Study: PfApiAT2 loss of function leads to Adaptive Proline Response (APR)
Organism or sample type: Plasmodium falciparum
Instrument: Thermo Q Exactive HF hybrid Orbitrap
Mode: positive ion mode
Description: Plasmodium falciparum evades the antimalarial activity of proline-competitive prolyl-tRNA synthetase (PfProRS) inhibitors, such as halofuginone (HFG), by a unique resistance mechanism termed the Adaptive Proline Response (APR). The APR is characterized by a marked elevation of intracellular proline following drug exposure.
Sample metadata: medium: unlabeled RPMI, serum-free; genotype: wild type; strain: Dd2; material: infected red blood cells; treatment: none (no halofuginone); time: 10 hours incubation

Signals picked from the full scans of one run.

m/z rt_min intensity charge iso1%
186.213 14.30 2.3e5 - -
722.286 14.30 4.0e5 - -
721.525 14.30 3.7e5 - -
796.261 14.30 3.1e5 - -
215.089 14.30 2.5e5 - -
104.107 14.31 7.8e5 - -
797.368 14.31 4.6e5 - -
795.153 14.31 2.2e5 - -
722.238 14.31 2.6e5 - -
720.999 14.32 3.3e5 - -
798.262 14.32 4.3e5 - -
721.047 14.32 2.9e5 - -
799.365 14.33 2.4e5 - -
721.238 14.34 5.6e5 - -
758.498 14.34 5.2e5 - -
758.349 14.34 5.0e5 - -
759.398 14.34 2.2e5 - -
755.096 14.34 2.1e5 - -
722.523 14.35 2.5e5 - -
797.998 14.35 2.5e5 - -
758.098 14.35 2.3e5 - -
758.199 14.35 2.1e5 - -
722.238 14.36 3.4e5 - -
798.314 14.36 3.7e5 1 32
186.213 14.36 3.3e5 - -
758.649 14.36 2.8e5 - -
720.525 14.37 2.6e5 - -
757.700 14.38 3.0e5 - -
722.143 14.38 2.2e5 - -
216.095 14.38 2.1e5 - -
721.096 14.38 5.2e5 - -
757.100 14.38 4.2e5 - -
799.366 14.38 3.6e5 - -
688.409 14.39 3.0e5 - -
215.089 14.40 2.5e5 - -
756.598 14.40 2.3e5 - -
755.147 14.40 2.1e5 - -
141.958 14.40 1.4e6 - -
125.986 14.40 1.1e6 - -
721.239 14.40 5.2e5 - -
688.591 14.40 4.5e5 - -
757.048 14.40 3.6e5 - -
758.498 14.40 3.4e5 - -
721.047 14.40 3.0e5 - -
798.310 14.40 2.6e5 - -
799.524 14.40 2.3e5 - -
759.194 14.40 2.1e5 - -
721.333 14.41 4.9e5 1 30
760.048 14.41 2.2e5 - -
721.190 14.41 4.8e5 1 43
798.370 14.41 3.8e5 - -
798.103 14.41 3.5e5 - -
759.696 14.41 2.5e5 - -
721.571 14.41 2.3e5 - -
797.473 14.41 2.2e5 - -
722.238 14.42 2.2e5 - -
758.248 14.42 2.8e5 - -
797.420 14.43 2.9e5 - -
688.636 14.44 2.9e5 - -
722.523 14.44 2.2e5 - -
760.197 14.45 2.5e5 - -
186.213 14.45 3.8e5 - -
758.449 14.46 2.2e5 - -
721.048 14.47 2.8e5 - -
688.681 14.47 2.3e5 - -
758.348 14.48 2.2e5 - -
758.550 14.49 3.5e5 - -
798.368 14.49 3.0e5 - -
721.524 14.51 4.4e5 - -
797.261 14.53 4.0e5 - -
757.099 14.53 3.5e5 - -
721.285 14.53 4.2e5 1 49
757.149 14.53 3.7e5 - -
757.550 14.55 2.2e5 - -
757.049 14.57 2.7e5 - -
757.400 14.57 3.8e5 - -
186.213 14.58 3.5e5 - -
104.107 14.58 2.2e5 - -
721.287 14.58 3.6e5 - -
772.552 14.58 2.3e5 - -
796.895 14.59 3.0e5 - -
216.096 14.59 2.5e5 - -
757.199 14.59 4.0e5 - -
72.081 14.59 3.1e5 - -
721.096 14.59 2.5e5 - -
758.550 14.59 2.4e5 - -
797.105 14.60 5.4e5 - -
757.449 14.61 3.2e5 - -
721.238 14.62 2.6e5 - -
129.139 14.62 8.0e5 - -
186.213 14.62 3.6e5 - -
797.209 14.62 2.6e5 - -
735.861 14.62 2.2e5 - -
102.128 14.63 5.6e5 - -
757.149 14.63 2.8e5 - -
735.909 14.63 2.5e5 - -
721.382 14.63 3.5e5 - -
757.497 14.65 2.5e5 - -
757.249 14.65 2.8e5 - -
757.299 14.66 3.8e5 - -
